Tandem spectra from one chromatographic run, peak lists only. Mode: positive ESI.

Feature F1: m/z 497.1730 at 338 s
497.173 100
261.107 44
233.075 12
381.092 9
262.110 5
382.094 3
259.090 2
133.086 2
283.172 2
285.062 2
89.059 2
305.096 2
149.057 2
177.112 1
97.100 1
234.080 1
157.081 1
495.290 1
494.268 1
125.093 1
263.115 1
495.212 1

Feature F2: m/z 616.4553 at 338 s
539.998 100
261.109 85
117.090 78
379.112 73
613.314 72
175.131 62
337.100 45
477.985 29
475.989 28
303.119 27
614.320 23
614.284 23
558.005 22
377.225 18
233.172 18
381.124 18
380.115 18
455.982 17
613.794 16
393.963 16
107.085 15
171.102 15

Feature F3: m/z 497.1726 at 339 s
497.172 100
233.076 29
381.090 28
261.106 14
382.092 7
234.079 4
262.111 2
305.097 2
157.082 1
383.093 1
375.133 1
494.261 1

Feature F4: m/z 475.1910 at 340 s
149.058 100
105.033 16
150.061 12
163.074 7
257.096 6
262.111 5
233.075 5
473.301 5
193.086 4
473.252 4
261.103 4
361.119 4
355.168 3
164.077 2

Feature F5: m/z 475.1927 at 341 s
149.058 100
163.074 27
105.032 20
149.021 13
361.122 10
355.165 9
257.096 9
150.061 9
415.183 9
473.302 8
262.109 8
473.264 7
261.106 7
193.080 5
161.037 5
164.077 4
233.074 4
223.092 3
295.137 3
106.037 2
267.155 2
355.207 2

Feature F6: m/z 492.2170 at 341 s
149.057 100
163.073 43
233.076 41
381.090 40
105.033 29
277.064 27
149.023 26
489.272 12
150.061 12
129.050 11
261.104 11
490.294 6
164.077 5
193.083 5
215.021 5
285.062 5
193.049 4
124.998 3
151.020 3
411.134 3
157.084 3
375.129 3

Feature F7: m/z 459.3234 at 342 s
459.323 100
457.308 15
457.253 4
105.034 3
107.084 2
457.218 2
149.061 2
119.083 2
89.058 2
164.078 2
163.078 2
133.093 2
449.279 1
121.100 1
261.102 1

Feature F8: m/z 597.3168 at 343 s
597.316 100
409.214 23
595.336 16
437.213 7
227.125 5
211.092 4
410.220 4
189.109 4
387.235 3
125.095 3
438.210 2
413.209 2
171.100 2
149.056 2
594.327 2
245.136 1
97.100 1
183.100 1
175.129 1
351.212 1
439.222 1
337.097 1

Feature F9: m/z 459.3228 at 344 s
459.323 100
457.307 19
233.074 4
261.110 4
149.055 3
457.236 3
449.272 2
119.084 2
105.031 2
133.081 2
263.073 2
149.093 2
179.142 2
215.019 2
273.160 1

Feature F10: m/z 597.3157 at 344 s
597.316 100
595.333 23
409.213 17
437.209 8
389.163 7
211.091 6
227.125 5
410.220 5
387.232 4
594.323 4
133.087 3
189.110 3
438.213 3
125.096 3
261.106 2
371.224 2
166.087 2
251.120 2
407.050 2
171.102 2
163.075 2
594.396 2

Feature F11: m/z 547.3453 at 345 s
547.342 100
337.101 22
545.348 15
233.076 6
338.102 5
261.106 5
335.212 4
545.288 4
431.268 3
249.141 2
307.187 2
279.154 1
163.073 1
234.080 1
489.313 1
544.313 1
377.195 1
167.107 1
313.093 1
339.175 1
387.239 1
449.280 1

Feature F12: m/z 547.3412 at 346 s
547.343 100
337.100 25
545.347 18
233.074 10
261.106 8
338.108 5
335.215 4
431.269 3
307.186 2
544.325 2
227.127 2
173.130 2
337.225 2
262.112 2
199.130 2
487.294 2
307.150 2
125.094 2
133.083 1
143.107 1
155.101 1
234.109 1

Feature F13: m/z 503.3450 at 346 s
503.345 100
501.329 31
261.105 25
262.109 18
501.284 12
267.152 10
317.163 8
259.131 5
500.176 4
149.058 4
89.061 4
133.084 4
321.168 3
105.033 3
501.209 3
169.026 3
265.139 3
303.154 3
209.116 2
125.095 2
293.165 2
291.191 2

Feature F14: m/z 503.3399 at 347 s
503.347 100
261.106 35
501.331 34
262.110 16
267.151 12
501.272 11
317.165 7
259.124 7
149.058 5
265.139 4
267.119 3
105.034 3
109.067 3
303.158 3
139.073 3
119.084 3
109.100 3
291.192 3
163.072 3
500.181 3
501.198 3
345.210 3

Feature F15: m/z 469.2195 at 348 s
261.106 100
233.075 24
259.129 21
262.110 17
303.150 11
149.058 8
234.077 7
163.076 6
467.292 5
467.323 5
409.177 5
101.061 4
105.033 4
235.102 4
369.191 4
249.136 4
81.070 4
245.065 3
147.117 3
119.085 3
89.061 3
161.036 3

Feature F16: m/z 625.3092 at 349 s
622.019 100
623.023 26
625.310 23
539.998 10
437.210 6
558.007 4
477.981 4
475.985 3
393.964 2
455.980 2
540.999 2

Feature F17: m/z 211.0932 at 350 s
105.033 100
149.058 51
95.050 11
106.036 6
77.038 4
150.059 3

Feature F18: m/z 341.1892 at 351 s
341.189 100
163.074 79
105.033 66
269.132 17
285.126 9
147.114 8
209.023 6
145.101 5
339.221 5

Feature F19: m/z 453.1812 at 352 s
453.182 100
179.044 18
451.264 13
105.032 11
121.096 10
119.047 8
111.116 8
139.077 8
197.010 8
450.284 7
369.185 7
163.070 7
133.062 7
215.017 6
125.096 6
149.057 6
117.068 6
261.067 6
165.129 5
247.079 5
450.243 5

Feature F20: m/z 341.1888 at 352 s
341.188 100
105.033 32
163.073 31
285.126 8
269.131 7
123.042 3
109.102 3
173.133 3
145.099 2
141.088 2
169.119 2

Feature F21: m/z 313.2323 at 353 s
149.057 100
105.032 30
179.141 13
295.221 11
107.085 9
147.114 8
95.085 7
277.209 6
150.060 6
93.067 6
81.070 6
109.098 6
173.078 6
121.099 5
133.095 5
165.123 5
231.206 4
127.111 4
91.054 4
83.087 4
131.083 4
123.114 4

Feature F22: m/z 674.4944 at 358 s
337.101 100
365.130 94
117.089 58
149.059 35
363.115 34
175.130 28
227.124 28
133.082 20
283.022 19
635.191 19
363.211 18
338.102 18
365.229 18
163.072 17
361.191 16
125.093 15
359.177 15
233.172 14
189.110 13
674.494 13
131.069 13
197.184 12

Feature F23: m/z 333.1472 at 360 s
149.057 100
105.032 25
150.061 11
215.019 3
106.036 2

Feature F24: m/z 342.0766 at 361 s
105.032 100
149.057 75
283.022 22
212.981 21
238.997 21
150.982 20
168.992 11
195.007 10
163.073 10
106.037 9
265.009 8
230.991 8
176.998 6
150.061 4
95.047 4
153.990 4
220.986 4
77.038 3
194.969 3
239.997 3
285.024 3
213.984 3

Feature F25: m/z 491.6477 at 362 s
334.091 100
149.057 51
105.032 28
475.099 27
335.094 13
371.074 12
215.019 10
389.085 9
285.060 8
476.102 7
197.009 6
150.061 6
267.050 5
178.999 3
345.059 3
273.073 3
372.078 2
336.088 2

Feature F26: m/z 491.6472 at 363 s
334.090 100
149.057 53
475.098 28
105.032 27
335.093 12
371.074 12
215.019 10
389.084 9
285.059 8
476.102 8
197.008 7
150.061 5
267.049 5
345.059 4
178.998 3
273.072 3
336.089 2
106.035 2

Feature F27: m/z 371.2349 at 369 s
149.057 100
105.032 21
125.092 18
369.257 14
107.083 11
105.068 8
245.060 7
171.097 7
263.074 6
189.111 6
215.017 5

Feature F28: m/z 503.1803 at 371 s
149.056 100
105.032 13
150.060 10
193.081 5
282.077 5
99.042 3
501.324 2
337.120 2

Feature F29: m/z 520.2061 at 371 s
149.057 100
184.070 37
150.060 12
105.032 10
193.081 7
517.306 7
337.121 4
517.372 3
163.072 3
185.076 2
99.042 2
518.311 2
124.999 2
333.085 2

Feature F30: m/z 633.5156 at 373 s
299.251 100
281.241 71
149.057 58
263.231 36
337.096 25
155.139 21
245.219 21
253.247 18
141.124 17
279.226 15
300.256 13
282.244 12
97.099 11
109.099 11
179.138 8
111.114 8
135.112 7
169.119 6
83.084 6
254.251 6
181.155 6
235.237 6

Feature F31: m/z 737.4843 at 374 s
737.484 100
734.302 5
674.284 2
735.308 2
735.463 2
614.265 1
373.212 1
735.385 1
239.079 1
157.096 1

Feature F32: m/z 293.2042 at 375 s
293.205 100
215.017 11
197.006 11
151.108 11
165.126 8
149.057 8
105.035 7
95.085 5
275.191 5
131.083 5
81.071 5
145.101 5
178.996 4
109.063 4
139.107 4
95.047 4
179.140 4
81.033 4
107.048 4
160.983 4
285.059 4

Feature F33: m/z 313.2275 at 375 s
149.056 100
105.031 34
313.227 20
150.059 7
293.203 3

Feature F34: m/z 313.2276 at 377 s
149.056 100
105.031 35
313.227 31
293.204 6
150.060 5

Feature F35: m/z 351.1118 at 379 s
351.112 100
89.057 8
149.053 8
349.224 7
151.094 6
195.117 6
349.197 6
71.087 6
233.074 5
119.081 5

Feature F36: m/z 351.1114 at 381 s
351.111 100
133.083 10
119.046 6
215.012 5
105.029 4
343.176 4
149.054 4
195.114 4
119.081 4
121.099 4
177.108 4
85.101 3
89.056 3
151.094 3

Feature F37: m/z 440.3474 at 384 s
133.082 100
180.986 75
89.058 33
152.989 30
283.168 23
233.070 22
85.100 22
177.105 22
381.181 17
423.319 17
235.028 16
149.056 15
185.187 14
198.995 13
162.975 13
123.077 13
239.140 12
180.958 12
125.056 12
119.084 11
109.099 11
277.138 11

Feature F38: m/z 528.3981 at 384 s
133.082 100
525.194 58
89.058 45
177.107 44
261.103 42
526.202 29
267.115 23
371.218 22
467.214 21
85.101 21
305.092 19
409.115 17
511.379 16
526.160 16
149.052 14
221.136 13
109.100 12
141.162 12
185.184 12
134.085 11
407.199 11
177.055 10

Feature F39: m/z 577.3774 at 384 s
577.377 100
337.096 34
261.103 19
338.100 8
149.056 3
262.109 2
133.084 2
365.128 2
575.348 1
267.145 1
339.104 1
275.119 1

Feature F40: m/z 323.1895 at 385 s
136.996 100
155.006 12
109.002 10
211.068 4
138.000 3

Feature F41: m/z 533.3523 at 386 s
149.056 100
533.353 85
193.081 10
150.059 9
105.031 6
531.350 4
351.135 3
113.057 2

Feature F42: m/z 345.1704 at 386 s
345.170 100
289.110 43
105.032 35
163.070 33
233.049 12
149.055 9
215.037 7
164.073 5
172.939 4
154.932 3
119.044 3
228.971 3
150.055 3

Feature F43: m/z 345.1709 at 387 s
345.170 100
289.110 59
163.070 52
105.031 42
233.050 22
215.040 12
149.054 10
154.929 8
119.044 7
190.951 7
164.073 6
172.945 5
290.112 5
91.055 5
106.035 4

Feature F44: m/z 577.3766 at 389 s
577.377 100
337.096 45
261.102 30
338.099 9
262.107 4
365.125 4
575.327 3
149.056 3
275.116 2
133.084 2
339.104 2
267.153 1
574.379 1
89.058 1
227.121 1
177.110 1

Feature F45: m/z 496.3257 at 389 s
184.069 100
496.325 19
104.104 18
261.102 7
124.996 6
185.071 5
313.267 4
478.313 4
86.095 3
258.104 2

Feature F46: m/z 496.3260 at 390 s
184.068 100
104.104 20
496.326 18
124.996 7
185.072 7
261.101 7
313.264 6
478.315 4
86.095 4
258.103 3

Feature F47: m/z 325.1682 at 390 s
136.996 100
156.985 64
138.975 40
98.982 25
155.006 13
110.981 13
109.002 11
213.045 4
211.068 4
195.073 4
116.992 4
174.996 3
215.018 3
138.003 3
223.073 2
197.007 2
149.055 2

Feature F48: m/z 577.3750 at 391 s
577.375 100
337.095 97
261.102 54
338.098 19
262.105 8
149.057 7
575.307 6
575.347 6
365.124 5
275.118 4
337.186 4
339.099 4
133.083 3
574.371 3
267.147 3
144.075 2
361.188 2
124.078 2

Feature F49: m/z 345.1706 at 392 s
163.071 100
105.031 91
345.172 25
164.074 12
289.109 11
291.087 7
235.030 6
106.034 4
233.045 4
155.063 4
215.038 3
215.019 3
343.368 3
77.038 3
343.211 2

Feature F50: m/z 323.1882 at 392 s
136.996 100
156.985 24
138.974 13
155.006 12
109.001 11
98.982 8
110.982 6
211.064 5
137.999 4
197.007 3

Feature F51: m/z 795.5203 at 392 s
795.519 100
133.082 2
793.442 2
177.107 1
792.541 1
793.946 1
792.446 1
89.057 1
265.090 1
792.933 1
775.517 1
793.541 1

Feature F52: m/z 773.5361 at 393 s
117.088 100
175.128 62
771.438 48
770.437 38
233.169 26
770.933 24
771.941 24
365.126 20
133.081 16
428.098 15
89.057 14
99.078 14
118.090 11
435.296 10
115.072 10
427.098 10
176.131 9
144.073 9
291.207 9
435.263 8
177.106 8
429.098 8

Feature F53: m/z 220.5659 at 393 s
215.015 100
105.031 93
197.007 77
178.997 57
150.978 45
160.985 23
95.045 20
168.989 17
106.035 12
216.018 11
56.968 10
77.039 10
219.005 6
198.006 5

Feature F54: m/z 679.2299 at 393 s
337.094 100
365.125 65
338.098 22
366.128 14
339.098 3
337.188 3
335.179 2
367.129 2
337.223 2
335.208 2

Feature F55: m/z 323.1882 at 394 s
136.995 100
156.985 16
155.007 15
109.002 11
138.975 10
195.074 8
98.983 7
223.068 7
211.067 6
137.998 4
110.981 4
167.080 4
178.071 3
105.034 3
205.060 3
233.049 2

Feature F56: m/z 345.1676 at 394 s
105.031 100
163.070 100
164.073 12
106.034 8
95.047 2

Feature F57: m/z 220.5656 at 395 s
215.016 100
197.007 95
105.031 87
178.995 44
150.979 31
95.046 24
160.987 18
77.038 16
168.990 16
106.035 8
216.023 8
151.984 7
126.982 6
56.968 6
198.007 6
116.999 6
214.957 5

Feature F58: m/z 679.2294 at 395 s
337.094 100
365.124 62
338.098 21
366.127 14
339.099 2
337.192 2

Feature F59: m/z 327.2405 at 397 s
327.239 100
156.985 48
138.975 30
98.981 15
215.015 13
105.031 12
195.076 9
110.981 8
197.002 6
167.076 6
205.069 5
119.081 5
121.100 5
139.980 5
109.098 5
178.994 5
179.083 4
171.110 4

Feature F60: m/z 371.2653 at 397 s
371.264 100
105.031 16
163.071 9
209.023 3
311.047 1
253.007 1
197.004 1
138.971 1

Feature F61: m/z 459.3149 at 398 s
457.263 100
459.314 18

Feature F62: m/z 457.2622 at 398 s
457.262 100
454.177 2
313.153 1
455.179 1
291.148 1

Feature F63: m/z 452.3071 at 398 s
155.065 100
163.127 50
145.118 48
317.186 43
157.078 27
217.099 24
173.076 19
89.057 19
111.040 18
105.032 14
149.056 13
261.125 13
255.149 13
133.081 11
163.069 10
331.139 10
107.068 10
313.149 9
318.184 9
156.070 9
101.095 8
449.271 7

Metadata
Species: Homo sapiens
Instrument: maXis
Preparation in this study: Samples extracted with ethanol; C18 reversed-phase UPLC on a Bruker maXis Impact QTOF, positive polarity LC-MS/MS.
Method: C18 RP-UPLC maXis Impact positive mode
Clinical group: healthy late preterm infant
Material: skin swab
Accession: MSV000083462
